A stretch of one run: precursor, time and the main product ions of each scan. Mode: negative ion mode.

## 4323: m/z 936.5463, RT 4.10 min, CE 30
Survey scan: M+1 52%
512.2673 100
513.2708 8
514.2795 6

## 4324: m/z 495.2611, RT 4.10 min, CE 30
55.0299 4
464.2977 1
465.3045 1
495.2583 100

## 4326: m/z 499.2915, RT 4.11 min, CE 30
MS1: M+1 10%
498.2881 23
499.0981 1
499.2906 100
499.4447 1
499.4838 1

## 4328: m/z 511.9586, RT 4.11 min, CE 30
56.9197 100

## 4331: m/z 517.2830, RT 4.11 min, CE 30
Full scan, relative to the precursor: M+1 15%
516.2849 25
517.0820 1
517.2849 100
517.4896 1

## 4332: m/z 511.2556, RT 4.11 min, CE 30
56.9194 100
128.0715 7
511.2578 37

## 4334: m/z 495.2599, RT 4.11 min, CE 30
54.9181 1
55.0299 4
464.2991 1
465.3033 1
495.2576 100

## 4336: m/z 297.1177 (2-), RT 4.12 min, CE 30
96.9600 10
297.1177 100
496.2726 10
497.2794 3

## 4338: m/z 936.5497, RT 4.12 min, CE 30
512.2674 100
513.2709 8
514.2805 8

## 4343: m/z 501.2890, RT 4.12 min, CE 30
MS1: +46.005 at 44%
500.2903 24
501.0931 1
501.2894 100
501.4842 1

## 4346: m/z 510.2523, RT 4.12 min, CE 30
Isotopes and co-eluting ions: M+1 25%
56.6957 4
510.2511 100

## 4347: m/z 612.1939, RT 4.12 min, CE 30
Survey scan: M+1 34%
100.9332 7
116.9283 60
117.9285 6
164.8952 31
165.8958 4
195.0661 5
510.2530 10
511.2556 13
512.2645 52
514.2814 5
515.2823 8
516.2826 8
532.2363 5
560.1723 5
568.1971 21
578.1823 30
595.1885 8
596.1954 100
597.1945 7

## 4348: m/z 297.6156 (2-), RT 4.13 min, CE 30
96.9599 7
98.9557 1
297.6160 100
496.2710 3
497.2746 7
498.2744 2

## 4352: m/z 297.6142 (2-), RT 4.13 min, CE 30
96.9598 7
297.6160 100
496.2701 2
497.2750 6
498.2760 2

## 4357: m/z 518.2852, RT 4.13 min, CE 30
96.0090 1
518.2867 100

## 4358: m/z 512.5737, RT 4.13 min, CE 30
56.9158 13
56.9197 100
57.0312 16

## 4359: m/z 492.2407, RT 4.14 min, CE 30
412.1791 1
433.2616 1
492.2405 100

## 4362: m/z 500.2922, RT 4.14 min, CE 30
80.9652 2
82.9610 1
297.1183 1
500.2902 100

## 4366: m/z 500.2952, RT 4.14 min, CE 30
499.2911 23
500.0907 1
500.2880 100
500.4837 1

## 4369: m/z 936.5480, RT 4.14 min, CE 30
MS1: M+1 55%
512.2679 18
513.2710 24
514.2805 100
515.2850 5

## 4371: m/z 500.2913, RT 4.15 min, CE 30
80.9650 1
500.2875 100

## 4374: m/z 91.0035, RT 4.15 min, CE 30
44.9981 100

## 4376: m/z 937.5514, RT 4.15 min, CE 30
512.2672 100
513.2701 66
514.2811 26

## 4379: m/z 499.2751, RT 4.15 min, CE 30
80.9647 100

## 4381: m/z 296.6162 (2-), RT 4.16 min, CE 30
96.9599 39
98.9558 6
296.6162 99
298.1168 100
496.2722 16
497.2756 31
498.2713 6

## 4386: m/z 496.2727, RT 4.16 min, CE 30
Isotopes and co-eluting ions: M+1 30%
404.2802 1
496.2715 100

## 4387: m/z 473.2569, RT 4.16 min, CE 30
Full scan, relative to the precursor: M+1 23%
473.0753 1
473.1155 1
473.2558 100
473.4348 1

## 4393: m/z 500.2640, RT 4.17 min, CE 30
55.5888 100
80.9652 33

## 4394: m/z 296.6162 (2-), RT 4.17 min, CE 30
96.9600 9
298.1168 100
298.6164 26
496.2725 4
498.2742 10

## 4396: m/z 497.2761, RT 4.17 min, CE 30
405.2822 1
497.2753 100

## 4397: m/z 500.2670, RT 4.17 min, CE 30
80.9652 100

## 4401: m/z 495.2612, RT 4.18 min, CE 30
54.9183 1
55.0297 5
464.3010 1
465.3047 1
495.2570 100

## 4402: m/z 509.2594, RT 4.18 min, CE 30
297.1178 100
464.3000 5
465.3021 4

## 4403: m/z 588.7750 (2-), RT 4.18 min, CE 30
175.0246 4
296.6161 100
297.1178 24
462.2674 5
508.2704 4
514.2831 32
515.2863 8
583.3113 7

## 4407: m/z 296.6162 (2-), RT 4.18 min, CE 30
96.9599 8
298.1169 100
298.6169 21
496.2704 4
498.2741 8

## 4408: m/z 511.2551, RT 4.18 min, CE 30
56.9194 65
128.0715 4
511.2562 100

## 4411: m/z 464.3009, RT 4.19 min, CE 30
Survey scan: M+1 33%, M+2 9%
74.0246 7
464.3001 100

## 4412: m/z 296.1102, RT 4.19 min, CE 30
96.9599 100
296.1102 29

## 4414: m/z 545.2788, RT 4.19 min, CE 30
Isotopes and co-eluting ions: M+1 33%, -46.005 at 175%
96.9597 1
297.1181 2
464.2998 1
465.3055 1
545.2769 100

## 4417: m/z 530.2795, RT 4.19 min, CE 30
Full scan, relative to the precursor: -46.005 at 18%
58.9209 3
122.9755 9
297.1180 8
298.1166 1
512.2692 1
530.2750 100

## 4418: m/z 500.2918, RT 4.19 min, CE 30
55.5891 3
55.7001 12
80.9649 1
296.6161 2
500.2903 100

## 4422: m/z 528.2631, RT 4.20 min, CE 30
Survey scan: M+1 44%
527.2758 2
528.0491 1
528.2615 100
528.4705 1

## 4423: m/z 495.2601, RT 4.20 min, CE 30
54.9186 1
55.0263 1
55.0299 4
495.2596 100

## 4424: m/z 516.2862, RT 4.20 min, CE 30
128.1358 86
237.2689 94
372.2589 100
463.4638 96

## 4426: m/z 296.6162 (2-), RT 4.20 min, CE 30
96.9599 38
296.6164 84
298.1169 100
496.2729 13
497.2752 33
498.2730 8

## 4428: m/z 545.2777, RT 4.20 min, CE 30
96.9601 1
297.1174 3
298.1189 1
465.3040 1
515.2685 1
545.2769 100

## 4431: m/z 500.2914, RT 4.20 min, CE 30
55.4779 1
55.5889 3
500.2890 100

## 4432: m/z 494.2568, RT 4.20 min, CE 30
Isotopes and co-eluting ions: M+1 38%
54.9147 1
54.9184 4
494.2563 100

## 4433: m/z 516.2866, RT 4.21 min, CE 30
57.4775 26
57.5886 100
129.5763 5

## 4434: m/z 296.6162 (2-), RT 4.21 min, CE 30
96.9600 33
296.6164 56
298.1168 100
298.6169 6
496.2726 10
497.2750 27
498.2756 10

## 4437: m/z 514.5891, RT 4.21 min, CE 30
57.1437 100

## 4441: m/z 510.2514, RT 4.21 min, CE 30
56.6957 4
510.2513 100

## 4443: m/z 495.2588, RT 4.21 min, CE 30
54.9184 1
55.0299 4
495.2599 100

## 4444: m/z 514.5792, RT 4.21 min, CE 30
514.0809 1
514.2826 100
514.4430 1
514.4834 1

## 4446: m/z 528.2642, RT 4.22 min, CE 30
96.9600 1
528.2620 100

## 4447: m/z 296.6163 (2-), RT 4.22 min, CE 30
96.9599 32
98.9559 4
296.6165 52
298.1170 100
298.6175 5
496.2725 9
497.2757 28
498.2763 8

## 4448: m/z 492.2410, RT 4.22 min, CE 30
104.0350 1
412.1770 1
430.2939 1
433.2587 1
462.2844 6
492.2360 100

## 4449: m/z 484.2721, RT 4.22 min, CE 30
96.9599 1
484.2729 100

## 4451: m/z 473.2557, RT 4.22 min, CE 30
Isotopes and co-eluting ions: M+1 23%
52.5850 4
473.2565 100

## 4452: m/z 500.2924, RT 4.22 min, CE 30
55.5891 3
55.7001 11
500.2906 100

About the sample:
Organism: Mus musculus
Acquired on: Thermo Orbitrap Exploris 120
Study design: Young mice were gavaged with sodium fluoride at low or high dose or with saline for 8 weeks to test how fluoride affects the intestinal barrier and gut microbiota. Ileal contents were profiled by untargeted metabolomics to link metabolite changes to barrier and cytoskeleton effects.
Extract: 80% methanol-water
Time: 8 weeks
Treatment: saline control (gavage)
Strain: C57BL/6J
Dose: 0 mg/kg
Material: ileal contents
Data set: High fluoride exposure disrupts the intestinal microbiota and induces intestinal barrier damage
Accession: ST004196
